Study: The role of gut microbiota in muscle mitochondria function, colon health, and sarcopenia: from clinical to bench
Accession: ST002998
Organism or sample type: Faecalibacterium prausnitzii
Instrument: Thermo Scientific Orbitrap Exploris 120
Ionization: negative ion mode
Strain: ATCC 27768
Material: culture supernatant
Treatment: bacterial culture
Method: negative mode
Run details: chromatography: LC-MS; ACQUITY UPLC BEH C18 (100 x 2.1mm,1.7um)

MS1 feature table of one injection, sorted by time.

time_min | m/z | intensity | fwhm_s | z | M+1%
2.22 | 144.1 | 2.7e6 | 3 | - | -
2.22 | 378.2 | 2.2e6 | 3 | - | -
2.22 | 550.4 | 1.2e6 | 9 | - | -
2.22 | 71.0 | 9.6e5 | 5 | - | -
2.22 | 466.2 | 6.7e5 | 3 | - | -
2.22 | 430.2 | 6.0e5 | 4 | - | -
2.22 | 530.3 | 4.6e5 | 3 | - | -
2.22 | 74.0 | 3.2e5 | 3 | - | -
2.22 | 296.1 | 2.6e5 | 5 | - | -
2.23 | 201.0 | 2.1e6 | 5 | - | -
2.23 | 439.3 | 1.6e6 | 3 | 1 | 17
2.23 | 92.0 | 1.3e6 | 5 | - | -
2.23 | 671.4 | 8.1e5 | 3 | - | -
2.23 | 750.4 | 4.8e5 | 3 | - | -
2.23 | 766.4 | 4.6e5 | 3 | - | -
2.23 | 475.2 | 3.5e5 | 5 | - | -
2.23 | 239.1 | 2.9e5 | 11 | - | -
2.23 | 250.1 | 2.3e5 | 3 | - | -
2.23 | 641.4 | 2.2e5 | 4 | - | -
2.24 | 193.1 | 1.1e6 | 5 | - | -
2.24 | 428.2 | 9.3e5 | 5 | - | -
2.24 | 249.1 | 6.3e5 | 3 | - | -
2.24 | 258.0 | 5.7e5 | 2 | - | -
2.24 | 346.2 | 4.7e5 | 3 | - | -
2.24 | 228.1 | 3.6e5 | 5 | - | -
2.24 | 237.1 | 2.5e5 | 3 | - | -
2.24 | 136.1 | 2.2e5 | 5 | - | -
2.24 | 291.1 | 2.2e5 | 3 | - | -
2.24 | 657.4 | 1.3e5 | 6 | - | -
2.26 | 358.1 | 2.1e6 | 5 | 1 | 16
2.26 | 261.1 | 5.7e5 | 4 | - | -
2.26 | 394.1 | 5.6e5 | 2 | - | -
2.26 | 461.2 | 3.6e5 | 5 | - | -
2.26 | 525.3 | 2.6e5 | 3 | - | -
2.26 | 145.1 | 2.6e5 | 3 | - | -
2.26 | 171.1 | 2.4e5 | 5 | - | -
2.27 | 302.0 | 2.3e6 | 3 | - | -
2.27 | 328.2 | 1.4e6 | 3 | - | -
2.27 | 185.1 | 9.4e5 | 3 | - | -
2.27 | 322.2 | 5.3e5 | 3 | - | -
2.27 | 366.2 | 4.9e5 | 3 | - | -
2.27 | 220.1 | 2.6e5 | 4 | - | -
2.27 | 649.4 | 2.4e5 | 5 | - | -
2.27 | 524.3 | 1.8e5 | 11 | - | -
2.28 | 222.1 | 2.7e6 | 3 | 1 | 10
2.28 | 404.2 | 2.4e6 | 3 | - | -
2.28 | 429.3 | 5.7e5 | 7 | - | -
2.28 | 582.3 | 5.6e5 | 4 | 1 | 30
2.28 | 600.3 | 5.6e5 | 3 | - | -
2.28 | 274.1 | 5.5e5 | 3 | - | -
2.28 | 168.1 | 1.3e5 | 6 | - | -
2.29 | 528.3 | 2.0e6 | 3 | 1 | 22
2.29 | 471.3 | 1.5e6 | 5 | 1 | 21
2.29 | 731.4 | 1.4e6 | 3 | - | -
2.29 | 449.2 | 1.4e6 | 3 | - | -
2.29 | 207.1 | 1.2e6 | 6 | - | -
2.29 | 646.3 | 1.1e6 | 3 | 1 | 35
2.29 | 501.3 | 8.0e5 | 3 | - | -
2.29 | 457.2 | 6.2e5 | 4 | - | -
2.29 | 651.4 | 5.7e5 | 3 | - | -
2.29 | 451.3 | 4.7e5 | 6 | - | -
2.29 | 1000.6 | 4.6e5 | 4 | 1 | 36
2.29 | 518.3 | 4.1e5 | 4 | - | -
2.29 | 496.3 | 3.6e5 | 4 | - | -
2.29 | 247.1 | 3.3e5 | 7 | - | -
2.29 | 147.0 | 2.5e5 | 11 | - | -
2.29 | 323.1 | 2.0e5 | 3 | - | -
2.30 | 397.1 | 2.0e6 | 3 | 1 | 16
2.30 | 277.1 | 1.2e6 | 12 | - | -
2.30 | 521.3 | 1.1e6 | 3 | 1 | 31
2.30 | 208.1 | 7.2e5 | 3 | - | -
2.30 | 306.2 | 5.3e5 | 4 | - | -
2.30 | 263.1 | 4.0e5 | 2 | - | -
2.30 | 392.2 | 3.9e5 | 2 | - | -
2.30 | 446.2 | 2.1e5 | 5 | - | -
2.30 | 354.2 | 1.6e5 | 3 | - | -
2.30 | 531.3 | 1.5e5 | 5 | - | -
2.31 | 184.1 | 1.5e6 | 3 | - | -
2.31 | 507.2 | 1.5e6 | 3 | - | -
2.31 | 304.1 | 1.0e6 | 3 | - | -
2.31 | 298.1 | 1.0e6 | 3 | - | -
2.31 | 405.2 | 8.9e5 | 7 | 1 | 31
2.31 | 469.2 | 8.8e5 | 2 | - | -
2.31 | 540.3 | 6.9e5 | 3 | - | -
2.31 | 667.4 | 5.3e5 | 4 | 1 | 42
2.31 | 373.2 | 5.1e5 | 3 | - | -
2.31 | 465.2 | 3.2e5 | 3 | - | -
2.31 | 257.1 | 3.0e5 | 4 | - | -
2.31 | 645.3 | 2.9e5 | 4 | - | -
2.31 | 477.2 | 2.1e5 | 2 | - | -
2.31 | 517.2 | 1.8e5 | 9 | - | -
2.31 | 687.3 | 1.6e5 | 3 | - | -
2.31 | 369.2 | 1.4e5 | 10 | - | -
2.32 | 550.4 | 1.1e6 | 6 | - | -
2.32 | 183.1 | 5.6e5 | 5 | - | -
2.32 | 570.3 | 3.7e5 | 5 | 1 | 41
2.32 | 253.1 | 3.1e5 | 3 | - | -
2.32 | 308.1 | 3.1e5 | 5 | - | -
2.32 | 264.1 | 3.0e5 | 5 | - | -
2.32 | 218.1 | 2.5e5 | 5 | - | -
2.32 | 602.3 | 2.5e5 | 3 | - | -
2.32 | 310.1 | 2.3e5 | 4 | - | -
2.32 | 338.1 | 1.8e5 | 5 | - | -
2.33 | 455.3 | 2.3e6 | 3 | 1 | 26
2.33 | 151.0 | 2.1e6 | 3 | - | -
2.33 | 174.1 | 1.8e6 | 3 | - | -
2.33 | 508.3 | 1.4e6 | 4 | 1 | 27
2.33 | 160.1 | 1.4e6 | 5 | - | -
2.33 | 147.1 | 1.2e6 | 3 | - | -
2.33 | 105.0 | 9.1e5 | 3 | - | -
2.33 | 335.9 | 7.6e5 | 3 | - | -
2.33 | 289.1 | 6.2e5 | 5 | - | -
2.33 | 278.1 | 5.4e5 | 5 | - | -
2.33 | 141.0 | 5.0e5 | 5 | - | -
2.33 | 271.1 | 4.7e5 | 3 | - | -
2.33 | 276.1 | 3.8e5 | 8 | - | -
2.33 | 269.1 | 3.7e5 | 9 | - | -
2.33 | 395.2 | 2.6e5 | 5 | - | -
2.33 | 560.3 | 2.6e5 | 9 | - | -
2.33 | 418.1 | 2.6e5 | 3 | - | -
2.33 | 219.0 | 2.2e5 | 3 | - | -
2.34 | 411.2 | 2.3e6 | 4 | 1 | 19
2.34 | 346.1 | 2.3e6 | 3 | - | -
2.34 | 431.2 | 1.8e6 | 4 | 1 | 26
2.34 | 350.2 | 1.2e6 | 3 | - | -
2.34 | 254.1 | 9.8e5 | 3 | - | -
2.34 | 192.0 | 6.6e5 | 5 | - | -
2.34 | 382.1 | 5.3e5 | 2 | - | -
2.34 | 447.2 | 5.3e5 | 3 | - | -
2.34 | 189.0 | 3.3e5 | 6 | - | -
2.34 | 500.1 | 2.8e5 | 3 | - | -
2.34 | 98.6 | 2.7e5 | 5 | - | -
2.34 | 114.1 | 2.2e5 | 11 | - | -
2.34 | 248.1 | 2.1e5 | 3 | - | -
2.34 | 384.1 | 2.0e5 | 2 | - | -
2.35 | 216.9 | 9.6e5 | 4 | - | -
2.35 | 568.3 | 5.5e5 | 4 | - | -
2.35 | 343.1 | 5.2e5 | 3 | - | -
2.37 | 503.2 | 1.7e6 | 3 | - | -
2.37 | 176.0 | 1.7e6 | 7 | - | -
2.37 | 389.2 | 1.3e6 | 3 | - | -
2.37 | 170.1 | 1.2e6 | 3 | - | -
2.37 | 528.3 | 1.2e6 | 2 | 1 | 30
2.37 | 643.4 | 1.1e6 | 3 | - | -
2.37 | 329.2 | 8.2e5 | 4 | - | -
2.37 | 536.3 | 7.9e5 | 3 | 1 | 26
2.37 | 200.1 | 5.7e5 | 3 | - | -
2.37 | 613.3 | 4.3e5 | 5 | 1 | 51
2.37 | 399.2 | 4.2e5 | 5 | - | -
2.37 | 510.3 | 2.5e5 | 14 | - | -
2.37 | 707.3 | 1.9e5 | 9 | - | -
2.37 | 482.2 | 1.9e5 | 5 | - | -
2.37 | 98.7 | 1.4e5 | 4 | - | -
2.38 | 199.1 | 1.1e6 | 4 | - | -
2.38 | 436.1 | 1.0e6 | 3 | 1 | 21
2.38 | 457.2 | 8.4e5 | 3 | 1 | 18
2.38 | 404.2 | 7.1e5 | 3 | - | -
2.38 | 505.2 | 4.0e5 | 3 | - | -
2.38 | 664.3 | 3.8e5 | 2 | - | -
2.38 | 381.2 | 3.2e5 | 3 | - | -
2.38 | 212.1 | 2.3e5 | 4 | - | -
2.38 | 685.3 | 1.8e5 | 4 | - | -
2.38 | 675.4 | 1.5e5 | 6 | - | -
2.38 | 157.1 | 1.2e5 | 7 | - | -
2.39 | 639.3 | 1.0e6 | 3 | - | -
2.39 | 487.2 | 6.7e5 | 3 | - | -
2.39 | 541.1 | 3.8e5 | 7 | - | -
2.39 | 73.0 | 2.8e5 | 7 | - | -
2.39 | 100.0 | 2.2e5 | 4 | - | -
2.39 | 124.0 | 1.9e5 | 18 | - | -
2.39 | 149.0 | 1.4e5 | 4 | - | -
2.40 | 544.3 | 2.7e6 | 3 | 1 | 31
2.40 | 188.1 | 2.1e6 | 5 | - | -
2.40 | 546.3 | 2.0e6 | 3 | 1 | 25
2.40 | 576.3 | 1.6e6 | 4 | 1 | 21
2.40 | 625.3 | 1.0e6 | 4 | - | -
2.40 | 448.1 | 6.5e5 | 3 | - | -
2.40 | 511.2 | 6.2e5 | 2 | - | -
2.40 | 671.3 | 6.1e5 | 4 | - | -
2.40 | 651.3 | 3.5e5 | 3 | - | -
2.40 | 198.1 | 3.4e5 | 3 | - | -
2.40 | 463.3 | 3.4e5 | 5 | - | -
2.40 | 273.1 | 2.1e5 | 6 | - | -
2.40 | 74.0 | 1.6e5 | 18 | - | -
2.40 | 724.4 | 1.3e5 | 6 | - | -
2.40 | 692.4 | 1.2e5 | 6 | - | -
2.41 | 348.1 | 2.3e6 | 3 | 1 | 11
2.41 | 606.2 | 9.6e5 | 3 | 1 | 24
2.41 | 375.2 | 8.9e5 | 3 | - | -
2.41 | 599.3 | 8.2e5 | 3 | - | -
2.41 | 518.3 | 7.0e5 | 3 | - | -
2.41 | 629.4 | 6.8e5 | 3 | 1 | 36
2.41 | 195.0 | 6.2e5 | 6 | - | -
2.41 | 659.3 | 6.1e5 | 3 | - | -
2.41 | 255.2 | 5.4e5 | 5 | - | -
2.41 | 344.1 | 4.4e5 | 5 | - | -
2.41 | 321.1 | 4.4e5 | 3 | - | -
2.41 | 169.1 | 4.2e5 | 5 | - | -
2.41 | 433.2 | 4.0e5 | 2 | - | -
2.41 | 360.2 | 3.3e5 | 7 | - | -
2.41 | 486.3 | 3.2e5 | 5 | - | -
2.41 | 191.1 | 3.1e5 | 11 | - | -
2.41 | 483.3 | 2.6e5 | 8 | - | -
2.41 | 704.4 | 2.4e5 | 3 | - | -
2.41 | 264.1 | 2.1e5 | 3 | - | -
2.41 | 624.3 | 1.3e5 | 3 | - | -
2.41 | 595.4 | 1.3e5 | 11 | - | -
2.42 | 346.1 | 2.6e6 | 3 | - | -
2.42 | 300.2 | 2.0e6 | 4 | 1 | 16
2.42 | 243.1 | 1.5e6 | 3 | - | -
2.42 | 390.2 | 9.4e5 | 4 | - | -
2.42 | 475.2 | 6.5e5 | 6 | 1 | 33
2.42 | 590.3 | 5.2e5 | 3 | 1 | 38
2.42 | 185.1 | 4.2e5 | 5 | - | -
2.42 | 603.4 | 2.7e5 | 3 | - | -
2.42 | 99.0 | 2.1e5 | 9 | - | -
2.42 | 270.1 | 2.0e5 | 8 | - | -
2.42 | 352.2 | 1.5e5 | 6 | - | -
2.42 | 435.2 | 1.4e5 | 5 | - | -
2.42 | 79.0 | 1.2e5 | 4 | - | -
2.43 | 177.0 | 1.1e6 | 9 | - | -
2.43 | 156.1 | 8.4e5 | 3 | - | -
2.43 | 673.4 | 7.7e5 | 5 | 1 | 37
2.43 | 534.3 | 4.2e5 | 5 | - | -
2.43 | 367.1 | 3.4e5 | 9 | 1 | 24
2.43 | 105.0 | 2.8e5 | 4 | - | -
2.43 | 167.0 | 1.9e5 | 7 | - | -
2.43 | 123.1 | 1.3e5 | 5 | - | -
2.44 | 101.0 | 2.1e6 | 21 | - | -
2.44 | 161.0 | 2.1e6 | 5 | 1 | 5
2.44 | 219.1 | 2.0e6 | 4 | - | -
2.44 | 215.1 | 1.6e6 | 4 | - | -
2.44 | 376.2 | 1.5e6 | 4 | - | -
2.44 | 143.0 | 5.3e5 | 5 | - | -
2.44 | 504.3 | 4.5e5 | 4 | - | -
2.44 | 275.1 | 3.9e5 | 11 | - | -
2.44 | 203.1 | 3.3e5 | 4 | - | -
2.44 | 320.2 | 2.9e5 | 3 | - | -
2.44 | 225.1 | 2.2e5 | 4 | - | -
2.45 | 600.2 | 1.8e6 | 4 | 1 | 32
2.45 | 401.2 | 1.2e6 | 5 | 1 | 15
2.45 | 514.3 | 5.8e5 | 8 | - | -
2.45 | 487.2 | 5.4e5 | 4 | - | -
2.45 | 526.3 | 4.2e5 | 5 | - | -
2.45 | 266.1 | 1.9e5 | 3 | - | -
2.46 | 210.1 | 1.5e6 | 4 | 1 | 13
2.46 | 477.2 | 1.2e6 | 3 | 1 | 21
2.46 | 304.1 | 7.1e5 | 4 | - | -
2.46 | 141.0 | 6.8e5 | 15 | - | -
2.46 | 263.1 | 5.9e5 | 4 | - | -
2.46 | 669.3 | 5.6e5 | 3 | 1 | 40
2.46 | 290.1 | 4.7e5 | 6 | - | -
2.46 | 604.3 | 4.6e5 | 6 | 1 | 40
2.46 | 473.2 | 3.7e5 | 5 | - | -
2.46 | 500.3 | 3.3e5 | 6 | - | -
2.46 | 309.1 | 2.8e5 | 7 | - | -
2.46 | 532.2 | 2.7e5 | 4 | - | -
2.46 | 699.4 | 2.4e5 | 4 | - | -
2.46 | 416.2 | 2.3e5 | 8 | - | -
2.48 | 450.2 | 1.8e6 | 4 | - | -
2.48 | 519.3 | 1.4e6 | 3 | 1 | 25
2.48 | 371.2 | 1.1e6 | 7 | 1 | 21
2.48 | 687.3 | 7.4e5 | 3 | 1 | 36
2.48 | 170.1 | 7.3e5 | 3 | - | -
2.48 | 272.2 | 6.2e5 | 5 | - | -
2.48 | 619.3 | 5.0e5 | 5 | - | -
2.48 | 359.1 | 5.0e5 | 4 | - | -
2.48 | 677.3 | 4.6e5 | 5 | - | -
2.48 | 407.2 | 4.3e5 | 5 | - | -
2.48 | 200.1 | 3.7e5 | 4 | - | -
2.48 | 639.4 | 3.1e5 | 5 | - | -
2.48 | 774.4 | 3.0e5 | 3 | - | -
2.48 | 599.3 | 2.9e5 | 3 | - | -
2.48 | 438.2 | 2.7e5 | 8 | - | -
2.48 | 566.3 | 1.7e5 | 4 | 1 | 56
2.48 | 186.1 | 1.7e5 | 8 | - | -
2.48 | 691.3 | 1.6e5 | 3 | - | -
2.48 | 710.4 | 1.3e5 | 7 | - | -
2.49 | 469.2 | 5.8e5 | 5 | - | -
2.49 | 218.1 | 5.0e5 | 4 | - | -
2.49 | 585.3 | 4.2e5 | 4 | - | -
2.49 | 535.2 | 4.2e5 | 4 | - | -
2.49 | 432.2 | 3.8e5 | 3 | - | -
2.49 | 772.4 | 2.9e5 | 5 | 1 | 41
2.49 | 95.0 | 1.2e5 | 10 | - | -
2.50 | 184.1 | 2.6e6 | 6 | - | -
2.50 | 214.1 | 1.7e6 | 6 | - | -
2.50 | 196.1 | 9.6e5 | 6 | - | -
2.50 | 554.3 | 9.2e5 | 5 | 1 | 31
2.50 | 503.3 | 5.9e5 | 4 | - | -
2.50 | 387.2 | 4.0e5 | 3 | - | -
2.50 | 419.2 | 3.7e5 | 3 | - | -
2.50 | 645.3 | 3.4e5 | 3 | - | -
2.50 | 657.3 | 2.1e5 | 5 | - | -
2.50 | 285.2 | 2.0e5 | 3 | - | -
2.50 | 125.0 | 1.9e5 | 5 | - | -
2.50 | 641.3 | 1.8e5 | 3 | - | -
2.51 | 332.1 | 1.9e6 | 3 | 1 | 18
2.51 | 429.2 | 1.1e6 | 5 | 1 | 20
2.51 | 560.2 | 8.9e5 | 3 | 1 | 27
2.51 | 715.4 | 7.9e5 | 3 | 1 | 53
2.51 | 662.3 | 3.4e5 | 3 | - | -
2.51 | 655.3 | 2.6e5 | 7 | - | -
2.51 | 153.1 | 2.0e5 | 13 | - | -
2.51 | 278.1 | 1.4e5 | 5 | - | -
2.52 | 163.1 | 2.8e6 | 3 | - | -
2.52 | 274.1 | 2.0e6 | 3 | - | -
2.52 | 611.3 | 1.6e6 | 3 | 1 | 30
2.52 | 570.3 | 9.6e5 | 3 | - | -
2.52 | 479.2 | 7.4e5 | 3 | - | -
2.52 | 564.3 | 2.8e5 | 4 | - | -
2.52 | 752.4 | 2.7e5 | 3 | - | -
2.52 | 584.2 | 1.5e5 | 3 | - | -
2.52 | 102.0 | 1.3e5 | 9 | - | -
2.52 | 82.9 | 1.2e5 | 7 | - | -
2.53 | 249.1 | 2.2e6 | 5 | - | -
2.53 | 223.1 | 1.7e6 | 3 | - | -
2.53 | 245.1 | 1.3e6 | 9 | - | -
2.53 | 726.4 | 9.0e5 | 3 | 1 | 34
2.53 | 767.5 | 8.7e5 | 3 | 1 | 41
2.53 | 247.1 | 8.3e5 | 7 | - | -
2.53 | 800.5 | 6.6e5 | 3 | 1 | 49
2.53 | 390.2 | 5.6e5 | 4 | - | -
2.53 | 461.2 | 5.5e5 | 8 | - | -
2.53 | 205.1 | 5.0e5 | 3 | - | -
2.53 | 602.3 | 4.6e5 | 5 | - | -
2.53 | 191.1 | 3.2e5 | 5 | - | -
2.53 | 958.5 | 2.1e5 | 6 | - | -
2.53 | 635.3 | 1.4e5 | 4 | - | -
2.53 | 633.3 | 1.2e5 | 3 | - | -
2.54 | 260.1 | 8.6e5 | 3 | - | -
2.54 | 696.4 | 5.9e5 | 5 | 1 | 39
2.54 | 463.3 | 5.2e5 | 3 | - | -
2.54 | 588.3 | 3.4e5 | 6 | 1 | 44
2.54 | 788.4 | 3.1e5 | 6 | 1 | 57
2.54 | 615.4 | 2.3e5 | 5 | - | -
2.54 | 825.5 | 2.3e5 | 3 | - | -
2.54 | 784.4 | 2.1e5 | 3 | - | -
2.54 | 301.1 | 1.7e5 | 3 | - | -
2.54 | 346.2 | 1.6e5 | 4 | - | -
2.54 | 818.5 | 1.3e5 | 3 | - | -
2.55 | 255.2 | 5.0e5 | 9 | 1 | 22
2.56 | 180.1 | 1.5e6 | 7 | 1 | 9
2.56 | 387.2 | 1.1e6 | 4 | - | -
2.56 | 659.3 | 5.1e5 | 7 | 1 | 31
2.56 | 754.4 | 1.6e5 | 7 | - | -
2.56 | 237.1 | 1.3e5 | 3 | - | -
2.56 | 146.0 | 1.2e5 | 9 | - | -
2.56 | 424.2 | 1.2e5 | 3 | - | -
2.58 | 514.3 | 1.1e6 | 4 | 1 | 23
2.58 | 348.1 | 1.1e6 | 5 | 1 | 17
2.58 | 73.0 | 3.8e5 | 10 | - | -
2.58 | 234.1 | 3.8e5 | 4 | - | -
2.58 | 682.4 | 2.8e5 | 4 | - | -
2.58 | 216.1 | 1.7e5 | 3 | - | -
2.58 | 230.1 | 1.1e5 | 3 | - | -
2.59 | 568.3 | 1.3e6 | 3 | 1 | 26
2.59 | 334.1 | 8.3e5 | 3 | - | -
2.59 | 361.1 | 5.1e5 | 2 | - | -
2.59 | 142.1 | 2.1e5 | 5 | - | -
2.60 | 988.5 | 3.3e5 | 3 | - | -
2.60 | 550.3 | 2.5e5 | 3 | - | -
2.61 | 380.2 | 2.4e6 | 7 | - | -
2.61 | 266.1 | 2.4e6 | 3 | - | -
2.61 | 300.2 | 2.3e6 | 4 | - | -
2.61 | 607.3 | 1.6e6 | 3 | - | -
2.61 | 88.0 | 1.5e6 | 8 | - | -
2.61 | 423.2 | 1.5e6 | 5 | - | -
2.61 | 512.3 | 1.4e6 | 8 | - | -
2.61 | 244.1 | 1.3e6 | 3 | - | -
2.61 | 498.3 | 1.1e6 | 3 | - | -
2.61 | 462.2 | 1.1e6 | 5 | - | -
2.61 | 360.2 | 1.0e6 | 11 | - | -
2.61 | 336.1 | 9.2e5 | 2 | - | -
2.61 | 506.3 | 8.7e5 | 3 | - | -
2.61 | 594.3 | 8.4e5 | 3 | - | -
2.61 | 169.1 | 8.2e5 | 3 | - | -
2.61 | 189.1 | 7.0e5 | 3 | - | -
2.61 | 458.3 | 5.6e5 | 9 | - | -
2.61 | 501.2 | 5.2e5 | 3 | - | -
2.61 | 538.3 | 5.1e5 | 7 | - | -
2.61 | 571.3 | 5.1e5 | 4 | - | -
2.61 | 419.2 | 4.8e5 | 3 | - | -
2.61 | 570.3 | 4.6e5 | 3 | - | -
2.61 | 128.0 | 3.8e5 | 5 | - | -
2.61 | 117.0 | 2.4e5 | 16 | - | -
2.62 | 72.0 | 2.9e6 | 3 | - | -
2.62 | 351.1 | 2.2e6 | 3 | - | -
2.62 | 205.1 | 2.1e6 | 2 | - | -
2.62 | 316.2 | 2.0e6 | 7 | - | -
2.62 | 356.1 | 1.9e6 | 6 | - | -
2.62 | 378.1 | 1.9e6 | 3 | - | -
2.62 | 545.3 | 1.8e6 | 4 | 1 | 37
2.62 | 338.2 | 1.4e6 | 4 | - | -
2.62 | 283.1 | 1.2e6 | 6 | - | -
2.62 | 103.1 | 1.0e6 | 3 | - | -
2.62 | 463.2 | 8.9e5 | 3 | - | -
2.62 | 502.2 | 7.3e5 | 2 | - | -
2.62 | 451.2 | 4.2e5 | 2 | - | -
2.62 | 91.1 | 3.9e5 | 5 | - | -
